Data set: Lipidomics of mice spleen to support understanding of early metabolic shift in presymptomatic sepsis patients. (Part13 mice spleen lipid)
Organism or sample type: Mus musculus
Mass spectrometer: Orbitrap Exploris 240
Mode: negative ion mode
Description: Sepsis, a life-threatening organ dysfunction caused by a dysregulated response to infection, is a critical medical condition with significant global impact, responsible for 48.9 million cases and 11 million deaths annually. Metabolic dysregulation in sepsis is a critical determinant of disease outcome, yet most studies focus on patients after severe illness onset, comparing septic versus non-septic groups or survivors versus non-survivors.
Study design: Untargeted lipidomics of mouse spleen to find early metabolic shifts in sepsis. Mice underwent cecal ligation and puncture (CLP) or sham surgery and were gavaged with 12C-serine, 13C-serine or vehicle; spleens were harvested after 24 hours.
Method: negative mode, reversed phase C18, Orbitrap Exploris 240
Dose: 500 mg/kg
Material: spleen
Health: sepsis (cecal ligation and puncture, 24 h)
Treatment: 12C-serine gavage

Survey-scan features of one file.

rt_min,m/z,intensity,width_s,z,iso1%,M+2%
0.55,220.814,6.4e6,2,-,-,-
0.55,218.817,6.3e6,2,-,-,-
0.59,298.943,2.3e7,3,1,4,4
0.61,206.973,3.3e6,10,1,6,5
0.63,328.995,3.3e6,5,1,12,9
0.64,311.002,3.9e6,5,1,15,9
0.65,223.028,7.8e6,4,-,-,-
0.65,281.010,6.7e6,5,-,-,-
0.65,357.008,5.7e6,5,1,20,9
0.71,403.945,6.2e6,3,1,28,45
0.72,385.021,9.3e6,4,1,25,15
0.72,413.974,4.1e6,3,1,34,17
0.74,297.047,2.1e7,3,-,-,-
0.74,298.047,4.7e6,3,-,-,-
0.76,225.008,2.3e7,4,-,-,-
0.76,223.028,1.6e7,5,-,-,-
0.76,239.060,5.1e6,4,-,-,-
0.78,355.028,2.1e7,5,1,21,10
0.78,532.038,8.8e6,5,1,46,26
0.78,383.982,8.7e6,6,1,25,11
0.78,431.027,2.9e6,4,1,24,16
0.79,373.953,9.5e6,3,1,20,43
0.81,578.043,5.0e6,3,1,46,27
0.83,401.034,2.0e7,5,1,22,11
0.83,595.095,1.0e7,3,1,42,27
0.83,624.049,7.4e6,3,1,45,28
0.83,614.020,5.9e6,3,1,45,57
0.83,371.066,4.6e6,5,1,29,17
0.85,477.964,3.6e6,7,-,-,-
0.88,299.026,5.9e6,5,-,-,-
0.88,459.040,5.0e6,7,1,29,19
0.88,652.062,3.0e6,3,1,54,31
0.89,429.047,2.9e7,5,1,30,16
0.89,447.972,1.6e7,8,1,29,47
0.89,458.001,1.2e7,5,1,29,16
0.89,680.075,9.1e6,3,1,60,42
0.89,437.943,5.7e6,10,1,29,77
0.92,415.032,3.6e6,3,1,27,14
1.00,612.330,4.4e6,4,1,32,8
1.00,489.014,2.9e6,4,1,30,21
1.02,313.078,1.1e7,3,1,20,13
1.04,524.278,5.4e6,3,1,28,5
1.05,505.045,2.0e7,4,1,34,20
1.05,588.330,1.9e7,4,1,32,7
1.05,523.969,4.9e6,4,1,33,50
1.07,389.076,8.0e7,3,1,31,17
1.07,435.082,4.4e7,3,1,34,19
1.07,832.070,1.8e7,3,1,77,62
1.07,830.090,7.8e6,3,1,75,-
1.07,425.053,5.0e6,4,1,30,49
1.07,202.079,4.0e6,5,1,15,-
1.08,564.330,1.5e7,4,1,30,7
1.09,373.045,7.5e6,5,1,27,18
1.09,828.113,7.4e6,5,1,75,-
1.10,503.066,2.8e7,6,1,38,18
1.10,532.019,1.3e7,6,1,37,21
1.10,500.278,9.0e6,4,1,27,5
1.12,521.991,1.3e7,6,1,39,50
1.13,511.962,4.0e6,5,1,41,78
1.26,489.050,3.7e6,4,1,35,21
1.32,206.973,3.3e6,18,1,5,-
1.34,566.346,4.7e6,4,1,29,7
1.35,533.058,1.2e7,4,1,43,27
1.35,551.983,6.5e6,4,1,48,62
1.35,374.045,5.3e6,3,-,-,-
1.35,562.012,4.3e6,4,1,40,27
1.35,980.108,4.0e6,3,1,88,76
1.35,499.072,3.4e6,3,1,42,57
1.35,587.960,3.3e6,4,1,40,89
1.36,540.330,7.9e6,4,1,28,6
1.37,503.066,9.8e6,6,1,34,27
1.37,521.991,5.4e6,6,1,38,54
1.37,532.019,3.2e6,6,1,37,23
1.38,563.033,5.2e6,3,1,45,28
1.38,581.957,3.2e6,3,1,42,62
1.40,297.047,7.0e6,6,-,-,-
1.40,447.064,5.1e6,3,1,34,23
1.40,225.008,4.0e6,4,-,-,-
1.41,577.085,3.5e7,8,1,47,25
1.41,606.038,7.6e6,8,1,48,29
1.41,1012.126,3.2e6,7,1,80,-
1.42,223.028,4.6e7,4,-,-,-
1.42,239.060,4.5e7,4,-,-,-
1.42,976.150,9.8e6,6,1,89,84
1.42,224.027,6.3e6,4,1,8,6
1.42,240.059,5.1e6,4,1,8,8
1.42,241.056,4.6e6,4,-,-,-
1.42,225.025,4.3e6,4,-,-,-
1.42,202.079,4.2e6,5,1,10,-
1.42,573.390,3.6e6,4,1,30,7
1.42,993.202,3.4e6,6,1,85,77
1.44,373.045,5.9e7,4,1,30,18
1.44,463.095,1.3e7,4,1,42,23
1.44,509.100,6.1e6,4,1,42,28
1.44,579.063,5.5e6,5,1,48,35
1.45,1014.125,3.3e6,7,1,73,42
1.48,596.009,1.1e7,10,1,43,56
1.48,585.981,6.9e6,8,1,41,77
1.58,655.061,2.9e6,3,1,54,37
1.69,683.057,3.6e6,4,1,50,34
1.69,567.088,3.2e6,4,1,47,29
1.79,596.009,3.1e6,10,1,46,62
1.81,473.073,5.6e6,5,1,35,16
1.83,607.077,3.3e6,5,1,51,36
1.93,568.362,2.9e6,5,1,30,7
1.98,659.999,6.4e6,10,1,51,96
1.98,299.026,3.0e6,5,-,-,-
1.99,651.104,2.8e7,10,1,50,36
1.99,1162.162,4.2e6,8,1,71,56
1.99,1160.164,3.5e6,8,1,92,-
2.00,1141.239,3.7e6,6,1,91,99
2.01,239.060,1.2e8,5,-,-,-
2.01,313.078,5.7e7,5,1,22,13
2.01,581.140,2.4e7,5,1,49,33
2.01,241.056,1.2e7,5,-,-,-
2.01,297.047,8.1e6,5,-,-,-
2.01,1124.187,7.4e6,7,1,96,92
2.01,202.079,4.8e6,6,1,12,-
2.03,223.028,8.0e7,5,-,-,-
2.03,240.059,1.6e7,5,1,10,6
2.03,224.027,1.0e7,5,1,10,7
2.03,225.025,8.1e6,5,-,-,-
2.03,480.309,4.3e6,4,1,21,-
2.04,571.111,3.8e6,7,-,-,-
2.06,680.057,4.9e6,11,1,61,42
2.07,523.062,4.6e6,5,1,44,34
2.09,670.028,8.0e6,11,1,54,65
2.10,662.997,3.0e6,10,-,-,-
2.14,454.134,4.7e6,3,1,22,65
2.14,671.099,3.0e6,3,1,63,50
2.16,595.101,5.0e6,4,1,54,34
2.16,206.973,3.7e6,12,1,5,2
2.17,371.066,5.9e6,5,1,29,17
2.17,507.121,5.2e6,8,1,44,26
2.17,445.239,4.3e6,6,1,23,3
2.18,667.533,2.2e7,3,1,38,10
2.18,666.536,5.1e6,3,-,-,-
2.23,567.088,1.1e8,3,1,51,36
2.23,521.082,3.1e7,3,1,46,30
2.23,454.134,4.2e6,4,1,25,64
2.24,557.059,6.0e6,3,1,46,61
2.24,635.075,5.5e6,4,1,50,25
2.24,299.026,4.6e6,5,-,-,-
2.25,655.976,2.9e6,4,1,44,62
2.26,671.099,1.9e7,5,1,64,50
2.26,637.050,3.1e6,4,1,58,40
2.29,447.064,6.6e6,6,1,39,24
2.29,651.105,3.4e6,5,1,54,-
2.30,653.080,4.3e6,4,1,53,32
2.30,672.005,2.8e6,4,1,54,69
2.35,577.085,2.7e7,7,1,43,30
2.35,497.093,1.8e7,7,1,45,63
2.35,585.981,1.3e7,6,1,47,82
2.35,596.009,1.1e7,7,1,43,56
2.35,976.150,8.2e6,5,1,90,72
2.35,575.109,5.2e6,7,1,43,-
2.35,589.976,3.7e6,5,1,38,20
2.35,203.087,3.5e6,5,-,-,-
2.35,371.065,3.2e6,4,1,27,-
2.36,461.116,7.9e8,4,1,44,26
2.36,507.121,3.8e8,5,1,46,26
2.36,465.111,2.0e7,4,1,20,4
2.36,202.079,1.7e7,4,1,10,-
2.36,923.238,1.6e7,4,1,75,86
2.36,389.076,7.3e6,7,1,35,22
2.36,417.071,4.3e6,4,1,31,-
2.42,671.099,1.5e7,3,1,66,45
2.42,717.105,9.3e6,4,1,61,49
2.44,623.090,7.1e6,5,1,51,33
2.45,631.986,2.9e6,5,1,48,90
2.46,651.103,3.4e6,5,1,51,31
2.80,651.103,3.2e6,5,1,51,35
2.88,734.018,6.0e6,10,1,55,100
2.89,725.122,2.1e7,9,1,60,42
2.89,744.047,5.9e6,10,1,61,74
2.92,313.078,2.7e8,5,1,25,13
2.92,387.097,2.2e7,5,1,29,18
2.92,645.130,7.3e6,9,1,62,77
2.92,202.079,7.1e6,5,1,13,-
2.92,681.155,5.1e6,6,1,65,36
2.92,241.056,4.4e6,5,-,-,-
2.92,1289.277,3.9e6,7,1,95,98
2.94,655.159,1.3e8,5,1,59,44
2.94,239.060,4.6e7,5,-,-,-
2.94,223.028,2.7e7,5,-,-,-
2.94,297.047,2.3e7,5,-,-,-
2.94,298.046,5.0e6,5,-,-,-
2.94,299.043,3.4e6,5,1,14,-
2.95,240.059,6.7e6,5,1,8,6
2.95,1272.225,4.3e6,8,1,123,-
2.95,224.027,3.2e6,5,1,11,-
2.96,1274.225,5.8e6,8,1,67,-
2.96,1310.201,3.8e6,8,1,82,66
2.98,745.117,3.6e6,6,1,71,58
2.99,754.076,3.6e6,10,1,57,43
3.02,595.101,1.9e7,3,1,53,39
3.03,482.166,3.2e6,4,1,20,56
3.10,736.016,3.1e6,3,1,49,41
3.12,595.101,1.0e7,3,1,58,39
3.12,482.166,3.4e6,3,1,24,63
